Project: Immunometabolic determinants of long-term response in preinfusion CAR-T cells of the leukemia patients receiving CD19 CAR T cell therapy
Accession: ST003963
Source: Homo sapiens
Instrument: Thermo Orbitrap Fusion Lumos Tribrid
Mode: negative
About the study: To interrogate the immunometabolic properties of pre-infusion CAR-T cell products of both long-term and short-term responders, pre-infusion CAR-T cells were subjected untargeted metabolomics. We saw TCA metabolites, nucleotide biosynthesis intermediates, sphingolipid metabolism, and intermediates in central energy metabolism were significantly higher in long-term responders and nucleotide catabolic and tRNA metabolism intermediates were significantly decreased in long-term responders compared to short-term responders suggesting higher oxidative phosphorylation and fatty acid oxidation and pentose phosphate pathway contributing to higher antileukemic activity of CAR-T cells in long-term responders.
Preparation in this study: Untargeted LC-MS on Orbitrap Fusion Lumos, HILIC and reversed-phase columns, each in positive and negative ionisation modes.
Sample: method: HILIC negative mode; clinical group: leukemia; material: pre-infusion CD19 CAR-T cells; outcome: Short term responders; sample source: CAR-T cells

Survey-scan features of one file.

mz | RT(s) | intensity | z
116.0099 | 75 | 5.6e4 | -
293.8909 | 75 | 5.3e4 | -
130.9573 | 75 | 3.6e4 | -
258.9577 | 75 | 6.5e4 | -
112.9825 | 75 | 4.9e4 | -
80.9743 | 76 | 5.5e4 | -
202.4764 | 76 | 5.4e4 | -
118.9269 | 77 | 1.7e5 | -
160.9115 | 77 | 1.3e5 | -
96.9601 | 77 | 8.2e4 | -
409.1083 | 77 | 3.9e4 | -
158.9458 | 77 | 3.7e4 | -
198.9909 | 77 | 3.6e4 | -
124.9914 | 77 | 3.0e5 | -
158.9119 | 77 | 1.4e5 | -
125.9289 | 77 | 6.7e4 | -
129.9895 | 77 | 3.0e4 | -
202.0451 | 78 | 6.8e4 | -
115.0401 | 79 | 3.3e5 | -
201.3521 | 79 | 7.3e4 | -
202.8093 | 79 | 6.8e4 | -
112.9810 | 79 | 6.6e4 | -
94.9807 | 80 | 3.1e5 | -
100.0040 | 80 | 2.2e5 | -
115.0037 | 80 | 2.1e5 | -
202.4737 | 80 | 8.2e4 | -
149.9052 | 80 | 3.1e4 | -
112.9991 | 81 | 3.0e5 | -
202.0612 | 81 | 2.4e5 | -
124.9914 | 81 | 2.1e5 | -
202.0994 | 81 | 1.8e5 | -
202.1061 | 81 | 9.2e4 | -
89.8136 | 81 | 4.9e4 | -
95.9523 | 81 | 2.9e4 | -
113.9942 | 82 | 8.3e4 | -
134.8947 | 82 | 3.2e5 | -
199.0076 | 82 | 2.1e5 | -
207.0117 | 82 | 1.8e5 | 1
213.0555 | 83 | 2.9e5 | 1
112.9810 | 83 | 5.4e4 | -
83.0251 | 84 | 2.5e5 | -
113.9890 | 84 | 1.9e5 | -
112.9823 | 84 | 5.7e4 | -
249.9765 | 84 | 4.8e4 | -
158.9459 | 84 | 3.8e4 | -
83.0502 | 85 | 4.2e4 | -
93.0094 | 85 | 2.7e5 | -
135.9508 | 85 | 6.5e4 | -
180.0339 | 85 | 2.8e4 | -
127.0401 | 86 | 1.1e5 | -
79.9573 | 86 | 2.9e4 | -
356.1715 | 86 | 5.9e4 | -
182.0093 | 86 | 3.7e4 | -
83.0251 | 87 | 3.1e5 | -
116.9341 | 87 | 2.9e5 | -
115.0037 | 87 | 2.6e5 | -
112.9894 | 87 | 1.6e5 | -
116.0099 | 87 | 5.0e4 | -
116.9254 | 87 | 3.8e4 | -
135.9480 | 87 | 3.4e4 | -
227.1285 | 87 | 2.9e4 | -
172.1060 | 87 | 2.8e4 | -
114.9342 | 87 | 3.0e5 | -
221.1546 | 87 | 2.4e5 | 1
118.9269 | 87 | 1.7e5 | -
220.1468 | 87 | 7.2e4 | -
276.9313 | 87 | 3.1e4 | -
241.9963 | 87 | 2.8e4 | -
202.0581 | 88 | 2.0e5 | -
113.9943 | 89 | 1.0e5 | -
179.0542 | 90 | 3.0e4 | -
214.8795 | 90 | 3.0e4 | -
94.9806 | 92 | 2.9e5 | -
158.9451 | 92 | 5.6e4 | -
135.9503 | 92 | 4.1e4 | -
202.1228 | 92 | 3.3e4 | -
116.0098 | 93 | 4.6e4 | -
302.0548 | 93 | 3.7e4 | -
88.0149 | 93 | 3.0e4 | -
202.4757 | 93 | 1.1e5 | -
201.9068 | 93 | 6.5e4 | -
202.0484 | 93 | 6.3e4 | -
162.9138 | 93 | 4.8e4 | -
372.9719 | 93 | 4.7e4 | -
201.6805 | 93 | 3.9e4 | -
162.9400 | 93 | 3.5e4 | -
143.9914 | 94 | 8.2e4 | -
297.1343 | 94 | 5.4e4 | -
71.0138 | 94 | 3.4e4 | -
93.0094 | 94 | 3.1e5 | -
243.9169 | 94 | 2.8e4 | -
116.0098 | 95 | 4.7e4 | -
216.8537 | 95 | 6.7e4 | -
101.0244 | 96 | 2.2e5 | -
225.1128 | 96 | 3.2e4 | -
156.9446 | 97 | 2.5e5 | -
287.9791 | 97 | 1.1e5 | -
112.9811 | 97 | 5.1e4 | -
112.9991 | 98 | 2.9e5 | -
121.0295 | 98 | 3.2e5 | -
